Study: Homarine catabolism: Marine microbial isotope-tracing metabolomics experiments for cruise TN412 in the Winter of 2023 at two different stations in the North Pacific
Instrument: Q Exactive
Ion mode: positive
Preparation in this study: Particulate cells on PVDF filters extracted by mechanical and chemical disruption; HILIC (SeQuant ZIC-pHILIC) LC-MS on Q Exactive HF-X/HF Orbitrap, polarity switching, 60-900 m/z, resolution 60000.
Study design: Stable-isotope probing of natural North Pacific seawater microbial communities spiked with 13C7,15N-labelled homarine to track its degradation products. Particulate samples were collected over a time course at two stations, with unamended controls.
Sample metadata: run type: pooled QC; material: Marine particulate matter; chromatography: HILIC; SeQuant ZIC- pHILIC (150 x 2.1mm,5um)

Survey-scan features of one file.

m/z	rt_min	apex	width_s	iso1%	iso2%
60.057	9.06	8.4e4	6	-	-
137.984	9.06	7.7e4	6	-	-
212.936	9.06	7.4e4	5	-	-
91.051	9.06	7.3e4	4	-	-
526.883	9.06	6.4e4	11	-	-
162.077	9.06	6.1e4	7	-	-
252.928	9.06	5.8e4	14	-	-
187.108	9.06	5.7e4	25	-	-
94.546	9.06	5.6e4	4	-	-
446.846	9.06	5.2e4	34	-	-
141.114	9.06	4.6e4	8	-	-
308.886	9.06	4.5e4	13	-	-
258.131	9.07	7.9e4	8	-	-
135.030	9.07	6.7e4	15	-	-
230.248	9.07	3.8e4	51	-	-
153.060	9.09	3.3e5	13	-	-
72.081	9.09	2.8e5	6	-	-
168.069	9.09	2.4e5	13	-	-
153.054	9.09	2.2e5	12	-	-
190.013	9.09	1.7e5	13	-	-
175.036	9.09	1.4e5	15	-	-
237.146	9.09	1.3e5	16	-	-
198.080	9.09	1.1e5	10	-	-
197.115	9.09	8.5e4	9	-	-
268.893	9.09	5.9e4	40	-	-
112.062	9.09	5.3e4	17	-	-
259.148	9.09	4.9e4	16	-	-
190.050	9.09	3.5e4	13	-	-
241.059	9.09	3.3e4	23	-	-
255.120	9.09	3.2e4	7	-	-
122.097	9.09	3.0e4	36	-	-
202.922	9.10	1.1e5	26	-	-
215.065	9.10	5.1e4	18	-	-
105.045	9.12	3.3e4	29	-	-
189.123	9.13	5.7e4	13	-	-
172.097	9.13	4.2e4	12	-	-
322.187	9.13	4.2e4	22	-	-
122.032	9.13	4.0e4	11	-	-
83.015	9.13	3.3e4	10	-	-
96.081	9.15	7.7e4	79	-	-
